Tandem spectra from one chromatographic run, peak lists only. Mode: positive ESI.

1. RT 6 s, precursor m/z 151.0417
60.9751(26%)
67.0549(44%)
69.0705(23%)
73.0473(32%)
75.0443(29%)
81.0704(66%)
91.0582(24%)
95.0860(92%)
97.0480(35%)
100.9360(55%)
105.0700(34%)
109.0653(59%)
109.1017(66%)
123.0803(26%)
142.1624(24%)
151.0413(100%)

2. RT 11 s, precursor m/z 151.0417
53.9372(30%)
67.0550(64%)
73.0473(29%)
75.0442(43%)
77.0237(29%)
81.0705(100%)
91.0582(28%)
93.0549(60%)
95.0860(93%)
97.0481(38%)
100.9360(50%)
105.0703(43%)
109.0653(44%)
109.1014(67%)
123.0799(54%)
151.0411(59%)

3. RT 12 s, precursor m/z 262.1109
73.0474(48%)
91.0578(59%)
221.0833(12%)
239.0949(100%)

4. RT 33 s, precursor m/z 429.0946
132.0036(9%)
149.0299(13%)
191.0407(13%)
224.2749(4%)
276.0941(8%)
293.1194(100%)

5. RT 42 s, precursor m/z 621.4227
74.0970(100%)
147.1856(13%)
183.1624(55%)
185.1590(14%)

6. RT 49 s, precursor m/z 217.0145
61.0114(27%)
157.0109(100%)
171.0557(6%)
172.0589(15%)
217.0135(11%)

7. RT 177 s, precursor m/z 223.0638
106.0658(43%)
118.0657(36%)
178.0854(100%)
209.0115(26%)
223.0624(33%)

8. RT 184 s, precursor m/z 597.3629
74.0970(100%)
109.0248(5%)
144.9122(6%)
208.0963(7%)
221.7823(16%)
371.2261(11%)
444.3187(18%)

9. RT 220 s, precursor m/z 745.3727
144.0809(28%)
212.1281(16%)
355.2013(100%)

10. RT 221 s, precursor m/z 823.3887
144.0811(31%)
212.1283(16%)
303.3143(8%)
303.3481(4%)
355.2013(100%)
699.0441(4%)

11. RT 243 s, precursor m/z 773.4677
57.0707(8%)
74.0971(100%)
102.8495(5%)
121.9388(6%)
133.0860(6%)
158.9644(6%)
177.1126(7%)
185.8414(5%)
303.3110(11%)
303.3463(7%)
476.3559(5%)
496.3968(6%)
526.4379(7%)
547.3342(9%)
620.4176(10%)

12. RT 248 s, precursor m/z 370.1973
57.0705(10%)
74.0971(100%)
116.0711(5%)
134.0815(4%)
136.0393(13%)
164.0342(13%)

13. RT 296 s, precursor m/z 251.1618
59.0498(24%)
130.9822(5%)
213.9813(8%)
227.9993(26%)
251.1618(100%)

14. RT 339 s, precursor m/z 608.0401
217.1872(21%)
288.9803(7%)
299.0005(10%)
303.3232(7%)
311.0000(84%)
312.9793(41%)
326.9949(90%)
330.9894(76%)
340.9749(4%)
354.9897(100%)
358.9846(8%)

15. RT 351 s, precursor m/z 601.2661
84.9070(6%)
161.9965(7%)
198.0550(100%)
212.0707(97%)
218.1613(20%)
218.1875(9%)
249.1372(11%)
259.0867(10%)
287.0823(72%)
315.0764(17%)
333.0875(8%)
333.1616(6%)
347.1035(44%)
408.1695(19%)
436.1628(16%)
468.1876(8%)
480.1749(19%)
569.2369(10%)

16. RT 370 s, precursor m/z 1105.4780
303.3307(12%)
324.9967(6%)
331.1635(5%)
348.1917(5%)
368.0369(100%)
376.1851(14%)
440.7469(4%)
467.9197(5%)
633.1606(7%)
676.2112(27%)

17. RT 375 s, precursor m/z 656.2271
181.1335(14%)
206.0606(7%)
207.0680(28%)
209.1285(7%)
221.1073(7%)
222.1155(10%)
277.0157(9%)
287.9833(12%)
291.1717(26%)
301.0164(17%)
303.0316(100%)
303.3361(8%)
305.0103(15%)
348.0522(36%)
348.1818(21%)
357.0406(14%)
385.0379(49%)
428.0830(10%)

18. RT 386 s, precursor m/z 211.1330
50.8996(6%)
70.0656(16%)
71.0495(19%)
71.9808(7%)
86.0967(9%)
95.0855(9%)
107.0860(6%)
111.0441(23%)
113.0599(10%)
123.0806(100%)
125.0962(17%)
141.0910(9%)
151.1117(16%)
153.0912(75%)
165.1274(9%)
193.1215(9%)
205.9756(7%)
211.1310(69%)

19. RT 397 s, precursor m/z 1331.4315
120.0657(6%)
130.0514(6%)
303.3265(19%)
324.9955(7%)
348.1898(14%)
368.0375(100%)
369.0417(7%)
370.0349(99%)
374.1679(7%)
376.1830(19%)
407.7211(6%)
633.1680(22%)
635.1641(12%)
676.2100(49%)
678.0789(7%)
678.2034(35%)
681.7330(8%)
824.1044(6%)

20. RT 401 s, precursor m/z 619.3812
93.0705(11%)
141.0700(100%)
292.2060(35%)

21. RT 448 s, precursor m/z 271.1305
95.0856(6%)
271.1294(100%)

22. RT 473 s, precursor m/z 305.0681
173.0111(10%)
181.0156(7%)
193.0153(12%)
205.0162(8%)
207.0315(12%)
218.1406(20%)
219.0329(6%)
225.0419(13%)
233.0473(12%)
234.0546(6%)
235.0269(7%)
239.0223(6%)
248.0338(13%)
251.0208(10%)
251.0588(8%)
265.0363(10%)
290.0463(8%)
305.0687(100%)

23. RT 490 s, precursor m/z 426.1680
57.0705(11%)
74.0970(100%)
255.0418(52%)
335.0678(6%)
353.0780(15%)

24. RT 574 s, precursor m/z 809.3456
174.0505(4%)
294.1421(7%)
363.1628(4%)
405.2110(18%)
427.1924(6%)
474.2067(10%)
541.2418(6%)
584.2846(18%)
630.2897(14%)
741.3583(100%)
763.3404(6%)

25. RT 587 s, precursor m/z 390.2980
65.9146(5%)
67.0651(4%)
74.0973(24%)
254.9539(5%)
303.3157(5%)
303.3492(5%)
316.0028(5%)
390.3013(100%)

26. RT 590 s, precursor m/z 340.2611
57.0706(11%)
74.0971(100%)
98.9846(42%)

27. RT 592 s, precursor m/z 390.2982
74.0971(23%)
303.3303(8%)
367.1963(5%)
390.3015(100%)

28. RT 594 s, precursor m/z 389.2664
184.8886(19%)
218.1119(22%)
303.3242(6%)
389.2665(100%)

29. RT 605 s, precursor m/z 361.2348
301.0867(4%)
303.0655(18%)
315.1026(5%)
318.0887(35%)
329.0818(11%)
331.0599(12%)
333.1120(100%)
346.0831(17%)
361.2346(43%)

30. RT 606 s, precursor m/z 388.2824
74.0971(11%)
89.0604(5%)
184.8883(14%)
373.8603(3%)
388.2832(100%)

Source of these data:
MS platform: Q Exactive HF
Preparation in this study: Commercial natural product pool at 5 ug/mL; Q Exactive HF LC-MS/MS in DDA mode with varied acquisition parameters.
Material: commercial natural products pool
Method: DDA, Top 5
Dose: 5 ug/mL
Study: LC-MS/MS DDA Method Optimization Natural Products
